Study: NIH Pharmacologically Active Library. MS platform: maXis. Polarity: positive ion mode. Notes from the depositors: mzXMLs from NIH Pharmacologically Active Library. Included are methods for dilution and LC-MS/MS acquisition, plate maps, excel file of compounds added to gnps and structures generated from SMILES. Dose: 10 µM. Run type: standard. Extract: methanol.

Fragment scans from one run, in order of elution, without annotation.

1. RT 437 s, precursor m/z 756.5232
**+++, >33%** 686.4398,685.4385,687.4193
**++, 8-33%** 711.3754,647.4411,687.4555,94.0639,192.1603,551.3284,712.3842,193.0884,207.1040,317.0734,607.3810,151.0332,688.4709,94.0086,556.7628

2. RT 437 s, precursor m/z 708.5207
**+++, >33%** 495.2644,439.2026,607.3905,551.3248,496.2657,552.3262
**++, 8-33%** 663.4536,608.3827,383.1349,307.1127,665.4633,706.4932,384.1478,457.2287,440.2103,439.8586,277.1547,256.8625

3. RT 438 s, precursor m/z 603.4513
**+++, >33%** 292.1524,517.3560,228.0956,172.0901,430.2210,228.2790,229.1459,421.3406,308.1982,314.1279,495.2653,54.9176,175.1479,522.2249,148.1267,499.4464,219.1346,501.5080

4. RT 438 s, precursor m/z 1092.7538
**+++, >33%** 430.2907
**++, 8-33%** 431.2937,685.4291,427.2922,226.9466,430.3468,432.2801
**+, <8%** 435.2627,686.4351,495.2564,687.4241,318.1693,283.1321,430.4432,433.3047,322.2579,345.3635,278.1575

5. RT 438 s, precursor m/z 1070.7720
**+++, >33%** 685.4361,686.4346,250.1803
**++, 8-33%** 221.1746,222.1808,251.1768,358.3170,178.1273,164.1092,266.1686,377.2169,439.2077,687.4352,687.4822,173.8701,115.0786,336.8357,166.0989

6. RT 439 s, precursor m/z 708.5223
**+++, >33%** 495.2650,551.3234,439.2036,496.2680,383.1406
**++, 8-33%** 607.3903,608.3901,440.2084,663.4581,327.0731,664.4598,705.4796,552.3313,497.2726,441.1949,609.3961,384.1428
**+, <8%** 686.4453

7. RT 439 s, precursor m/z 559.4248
**+++, >33%** 559.4189
**++, 8-33%** 301.2141,521.3290,302.2164,189.1125,459.2778,271.1483,556.4052,485.4500,488.3442,145.0950,191.0993,473.3444,520.3251,48.8989,474.3409,555.8279
**+, <8%** 483.3605

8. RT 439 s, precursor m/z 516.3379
**+++, >33%** 134.1773,243.1376,130.9987,463.2489,404.2164,159.1348,248.1327,257.2525,150.0904,185.9618,417.3463,220.1315,290.2186,373.1149,511.1228,267.1386,175.1176,255.2317

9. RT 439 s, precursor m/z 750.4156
**+++, >33%** 709.3782,685.4328,711.3729,710.3712,712.3854
**++, 8-33%** 447.1473,333.0655,693.3510,686.4422,448.1537,695.3482,709.4774,688.4492,249.0847,450.1235,693.4202,209.8136,607.3927

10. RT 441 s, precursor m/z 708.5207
**+++, >33%** 495.2641,439.2063,496.2684,551.3276,383.1404,552.3336,607.3884,663.4525,608.3981
**++, 8-33%** 705.4749,664.4615,440.2080,705.5322,384.1485,295.1358,609.3842,706.5264,120.0549

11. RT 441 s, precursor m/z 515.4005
**+++, >33%** 257.2505,298.8882,239.2321,381.8118,146.8651,230.2139,425.7935,191.1794,189.1320,502.8643,169.1474,109.1053,127.9799,260.7915,165.1641,328.1948,375.1442,319.0755

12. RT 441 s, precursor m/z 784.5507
**+++, >33%** 122.0971
**++, 8-33%** 124.0872,685.4238,551.3220,495.2761,123.0944,686.4462,107.0703,607.3809,439.2046,100.9880,123.0390,92.8927,173.0970,496.2690
**+, <8%** 383.1340,77.9430,539.3051

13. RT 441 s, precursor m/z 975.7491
**+++, >33%** 975.7371,685.4272,310.2210,311.1545,565.3240
**++, 8-33%** 315.0319,686.4250,314.3202,628.4068,314.2552,313.2787,403.2572,544.6707,613.2077,92.1193,311.2513,316.2065,731.5128

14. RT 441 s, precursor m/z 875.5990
**+++, >33%** 685.4317,277.1042,305.0980,323.1121,215.1230,215.0849,445.2561,259.0961,815.5717
**++, 8-33%** 532.3024,171.0839,241.0897,317.1763,287.0896,213.0668,279.2209,395.3508,601.6656

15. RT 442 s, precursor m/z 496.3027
**+++, >33%** 254.1491,159.1351,157.0829,494.1415,123.0766,154.9822,195.1239,287.8270,172.1974,251.1879,145.9789,201.1725,285.1017,382.1893,494.3362,220.0049,242.9665,262.7850

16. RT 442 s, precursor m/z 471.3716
**+++, >33%** 362.1857,250.0637
**++, 8-33%** 251.0699,90.9198,365.3331,161.2081,340.1097,306.1191,167.0624,177.1637,437.2209,78.9513,277.1994,174.0325,227.1021,376.8232,62.0875,121.0646

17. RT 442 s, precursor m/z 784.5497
**+++, >33%** 122.0973
**++, 8-33%** 123.0931,495.2650,107.0741,494.9294,496.2706,551.3069,685.4368,124.0864,551.3349,607.3884,237.0710,299.0949,443.7792,103.9009,125.0803,210.1745,287.0880

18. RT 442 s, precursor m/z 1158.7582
**+++, >33%** 685.4352,496.2933,497.2971,686.4368
**++, 8-33%** 687.4455
**+, <8%** 498.3046,495.2570,418.2586,496.4271,685.1905,496.8385,688.4714,364.1927,686.5446,495.3722,362.1976,491.3582,499.2114

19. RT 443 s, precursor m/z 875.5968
**+++, >33%** 875.5856,213.1428,217.1060,872.6213,215.1198,214.1554,215.0925,685.4315,278.1081,305.1094,588.3298,685.4234,703.4113,620.0332,210.1313,682.9313,815.5756
**++, 8-33%** 325.1122

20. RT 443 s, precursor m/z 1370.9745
**+++, >33%** 663.4528,551.3261,607.3886,664.4549
**++, 8-33%** 495.2642,708.5034,709.5126,608.3858,552.3290,665.4670,496.2738
**+, <8%** 497.2833,609.4258,704.4191,387.8755,686.4224,360.6538,514.4319

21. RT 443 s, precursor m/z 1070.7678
**+++, >33%** 685.4317,686.4411
**++, 8-33%** 687.4432,250.1785,221.1747,266.1724
**+, <8%** 178.1165,413.2623,222.1768,109.0533,136.0779,236.1627,408.3030,267.1738,251.1805,411.2231,413.2917,404.3425

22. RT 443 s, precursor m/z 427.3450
**+++, >33%** 95.0865,102.0891,168.8472,185.1189,185.0755,210.1282,244.2057,359.2149,199.0972,295.2964,424.3860,242.1449,267.1227,399.4572,415.7788,108.9328,424.3326
**++, 8-33%** 319.6588

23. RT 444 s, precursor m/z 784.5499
**+++, >33%** 122.0969
**++, 8-33%** 123.0949,607.3799,685.4330,124.0878,495.2652,439.2016,551.3343,608.3900,107.0713,109.1157
**+, <8%** 102.0911,552.3321,686.4284,365.2149,766.4082,122.9772,363.1639

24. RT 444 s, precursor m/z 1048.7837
**+++, >33%** 383.3117,663.4479,384.3161,495.2659,607.3835,685.4294
**++, 8-33%** 551.3286,664.4516,496.2722,608.3894,552.3278,385.1793,474.3631,449.2378,181.1569,382.3772,288.0733,184.8806

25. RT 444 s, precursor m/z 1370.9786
**+++, >33%** 663.4493,607.3900,551.3239,664.4532,552.3238,608.3976
**++, 8-33%** 708.5023,495.2646,709.3879,665.4609,709.4919,709.5155,610.4015,703.4137,665.5676,496.2670,609.3966,476.8937

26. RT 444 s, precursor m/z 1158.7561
**+++, >33%** 685.4228,496.2957
**++, 8-33%** 667.2055,497.0034,572.6778,363.2094,498.2910,197.1055,355.8617,687.7244,334.0291,686.4355,493.3053,496.4116,700.4292,120.9856,381.8739,619.4036

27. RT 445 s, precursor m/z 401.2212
**+++, >33%** 262.0509,271.1109,264.0291,353.6799,67.0458,353.1727,132.0900,224.0171,232.0414,303.1181,218.0195,147.1112,317.1195,108.0455,186.1357,210.0359,265.0675,205.0925

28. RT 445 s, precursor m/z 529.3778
**+++, >33%** 529.3729
**++, 8-33%** 526.4408,217.1036,147.1232,327.2615,189.0991,289.2128,361.0996,123.1163,176.8511,311.2387,206.8664,409.9230,185.0836,360.2114,467.8099,242.9508,401.7278

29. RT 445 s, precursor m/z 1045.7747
**+++, >33%** 383.3121,383.2207,685.4308
**++, 8-33%** 384.3166,686.4368,691.9180,551.3223,495.2637,687.4128
**+, <8%** 691.4158,608.3954,246.7878,552.3306,243.9974,253.1504,387.2326,163.0402,294.0801

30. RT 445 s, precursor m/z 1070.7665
**+++, >33%** 685.4409,221.1694,686.4333,251.1845,403.3130,406.2423,411.3028
**++, 8-33%** 436.8461,412.2231,585.4894,408.3368,1001.3527,95.0826,250.1711,404.3049,197.9726,405.2277,406.3445

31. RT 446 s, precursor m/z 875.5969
**+++, >33%** 875.5860,213.1442,323.1103,305.1056,215.1236,288.1645,873.6311,217.1023,686.4420,685.4387,288.0970,495.2596,815.5374
**++, 8-33%** 107.1063,318.1646,362.9325,790.0210,129.8850

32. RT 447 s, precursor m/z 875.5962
**+++, >33%** 213.1427,215.1237,685.4454,305.1015
**++, 8-33%** 214.1561,217.1030,643.4280,323.1010,277.1021,215.0805,815.5718,260.0955,873.6338,287.1060,231.1075,210.1242,872.6136,216.1397

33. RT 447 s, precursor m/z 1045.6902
**+++, >33%** 685.4330,383.3038,383.2228,686.4270,383.2762,384.3211
**++, 8-33%** 384.2952,691.9034,384.2269,495.2572,687.4417,607.4224,340.6930,385.2091,383.8714,692.9163,663.4560,389.2834

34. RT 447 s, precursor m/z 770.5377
**+++, >33%** 108.0807,109.0770,685.4352
**++, 8-33%** 687.4476,583.3190,468.8347,409.1333,297.2763,704.4376,767.9566,682.9459,683.4244,437.7823,294.1310,686.4319,438.7906,508.7544,629.7539

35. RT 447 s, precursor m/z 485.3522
**+++, >33%** 89.0525,301.1598,309.1143,339.3168,316.7888,151.1530,271.8108,416.4970,439.3412,471.4628,356.2069,453.3132,326.0670,275.1912,387.2323,423.1810,331.2121,231.0690

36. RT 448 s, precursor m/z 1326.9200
**+++, >33%** 663.4520,607.3890,551.3264,495.2659,664.4528,496.2667,608.3924
**++, 8-33%** 552.3315,665.4636,609.3921,439.2048,685.4332,553.3259,440.2027
**+, <8%** 497.2690,687.4616,549.8625,629.8599

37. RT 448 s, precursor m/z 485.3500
**+++, >33%** 117.0601,400.2973,207.1014,277.1696,389.7044,396.0677,306.1998,429.1641,394.9238,135.1176,352.1361,467.4101,481.3290,447.2324,432.2578,385.2421,483.2916,304.2630

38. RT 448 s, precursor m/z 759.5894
**+++, >33%** 94.0656,647.4482,95.0614,648.4413,607.3915,331.1982,535.3209,757.4954,228.9776,495.2535,514.6577,133.9840,158.9669,688.4489,217.2006,292.9824,463.3098,497.3900

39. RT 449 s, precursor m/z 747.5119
**+++, >33%** 709.3798,710.3882
**++, 8-33%** 693.3516,711.3758,251.0937,655.3334,685.4301,687.4489,654.3168,205.0836
**+, <8%** 631.4070,334.1823,381.2406,686.4367,712.3784,745.8424,517.2980,653.3347

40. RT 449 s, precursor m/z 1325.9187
**+++, >33%** 607.3879,663.4521,495.2650,551.3282,552.3301,664.4557,608.3940,496.2694
**++, 8-33%** 665.4562,553.3384,497.2642,440.2076,599.7535,327.0817,664.1863
**+, <8%** 218.0079,312.8315,604.4713

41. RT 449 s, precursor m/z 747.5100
**+++, >33%** 709.3770,710.3836
**++, 8-33%** 711.3740,693.3419,688.4879,747.4990,685.4325,575.3540,653.2944,251.0929,631.4243,686.4384
**+, <8%** 653.3326,269.1041,286.8047,161.0994,387.2020,205.0772

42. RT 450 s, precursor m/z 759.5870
**+++, >33%** 405.1797,430.2802,496.2878,95.0684,109.8655,439.2101,289.1385,489.9957,685.4288,423.1943,649.1460,551.3380,688.5757,300.1525,647.4398,757.3386,607.3871,536.3242

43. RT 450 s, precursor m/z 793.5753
**+++, >33%** 685.4417,133.0765,130.1596,495.2607,136.1135,790.5812,791.5737,686.4491,547.3495,525.3092,703.4299,295.1598,143.1003,323.1020,791.5900,269.0749,496.2718,543.4730

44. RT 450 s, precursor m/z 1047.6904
**+++, >33%** 685.4380,686.4443
**++, 8-33%** 385.2353,687.4427,386.2334,385.2943,663.4581,663.4260,384.3108,297.3453,367.2566,691.9222,383.2652,495.2618,586.3617,384.2657,693.4099,351.7924

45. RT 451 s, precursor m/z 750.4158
**+++, >33%** 709.3768,710.3817,711.3833
**++, 8-33%** 685.4351,712.3788,748.5159,694.3581,693.3510,695.3405,747.5056,251.0933,441.2980,686.4347,696.3222,205.0871,206.0952,187.0764,233.0824

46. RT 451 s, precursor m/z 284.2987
**+++, >33%** 107.0877,214.2145,186.1275,102.0913,200.1995,83.9004,181.1247,171.0968,197.1141,202.8759,145.1455,130.1164,184.1091,193.8746
**++, 8-33%** 182.1010,168.9765,121.1039,241.1486

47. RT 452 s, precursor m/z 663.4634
**+++, >33%** 495.2659,439.2029,383.1405,327.0785,496.2694,551.3292
**++, 8-33%** 440.2072,384.1439,552.3279,307.1079,607.3859,251.0448,328.0829
**+, <8%** 497.2739,608.3911,441.2112,363.1729,553.3358

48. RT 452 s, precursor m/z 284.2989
**+++, >33%** 97.1019,116.1058,196.0979,130.1210,240.1390,181.0898,198.1225,186.1900,210.1397,211.1218,194.0770,210.1166,210.8876,200.1967,177.1635,245.0555,172.1789,185.1201

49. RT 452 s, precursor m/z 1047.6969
**+++, >33%** 685.4355,686.4348,385.2328
**++, 8-33%** 687.4423,386.2303,383.3090
**+, <8%** 383.2806,387.1920,685.5246,384.3194,495.2657,607.3896,692.3983,357.1205,686.2425,384.2812,385.6635,388.3944

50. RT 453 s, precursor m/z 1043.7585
**+++, >33%** 685.4312
**++, 8-33%** 686.4329,385.2346,687.4427
**+, <8%** 153.9875,331.7304,607.3954,292.1479,519.2819,684.7678,685.0751,320.2246,391.7496,686.2946,383.2745,537.4990,387.2325,670.5304

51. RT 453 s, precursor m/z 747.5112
**+++, >33%** 709.3804,710.3867
**++, 8-33%** 251.0898,711.3789,693.3461,695.3444,385.2340,653.3173,686.4438,463.2192,709.4631
**+, <8%** 233.0789,205.0818,685.4282,147.1160,189.0990,487.1742,709.5499

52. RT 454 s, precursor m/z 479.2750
**+++, >33%** 479.2684
**++, 8-33%** 252.0502,308.1071
**+, <8%** 253.0741,380.6803,476.7800,305.1447,417.1226,113.0083,122.9881,251.0431,121.0993,219.1168,162.0909,435.2538,253.0522,365.1764,240.1387

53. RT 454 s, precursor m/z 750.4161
**+++, >33%** 709.3757,710.3875,711.3794
**++, 8-33%** 712.3849,693.3464,251.0896,694.3493,747.4899,695.3339,631.4265,748.4968,686.4261
**+, <8%** 685.4422,205.0867,269.1022,663.4287,709.4508,653.3053

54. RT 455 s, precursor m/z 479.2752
**+++, >33%** 252.0454,251.0443,308.0999,326.8474,374.2771,287.9144,291.1146,407.8180,269.0616,439.3246,147.1160,149.1070,175.0136
**++, 8-33%** 182.0714,420.8955,422.2318,151.1824,253.0616

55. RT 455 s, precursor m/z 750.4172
**+++, >33%** 709.3801,711.3782,710.3873
**++, 8-33%** 693.3474,712.3724,251.0936,685.4326,695.3511,748.4933,694.3461,747.4975,686.4482,687.4697,205.0857,631.4291,635.3719
**+, <8%** 637.2933,655.3041

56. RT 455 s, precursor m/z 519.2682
**+++, >33%** 519.2619
**++, 8-33%** 479.2599,169.8209,480.2698,516.5415,499.4999,517.2384
**+, <8%** 174.0880,307.1125,185.2298,168.0902,251.1405,295.8472,468.7357,298.1624,426.2122,443.2840,481.2682

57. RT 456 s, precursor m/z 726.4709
**+++, >33%** 685.4337,686.4370
**++, 8-33%** 687.4398
**+, <8%** 688.4427

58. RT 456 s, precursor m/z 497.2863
**+++, >33%** 497.2794,441.2135
**++, 8-33%** 442.2194,495.2529,359.2335,221.8802,236.1920,183.7861,495.2962,229.1579,235.0463,137.1306,148.1340,385.1629,444.4517,283.2459,318.7929,312.2997

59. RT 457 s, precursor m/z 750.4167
**+++, >33%** 709.3797,711.3810,710.3817
**++, 8-33%** 712.3781,693.3482,251.0890,748.5026,205.0845,747.4933,522.2329,713.3947,695.3534
**+, <8%** 685.4229,653.3140,233.0812,631.4262,269.1006,694.3324

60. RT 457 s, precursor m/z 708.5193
**+++, >33%** 495.2619,607.3917,439.2027,551.3278,496.2703,383.1411,663.4446
**++, 8-33%** 552.3251,440.2100,608.3763,664.4535,706.5083,384.1445,553.3294,308.1422,608.7155,669.4619,388.7181
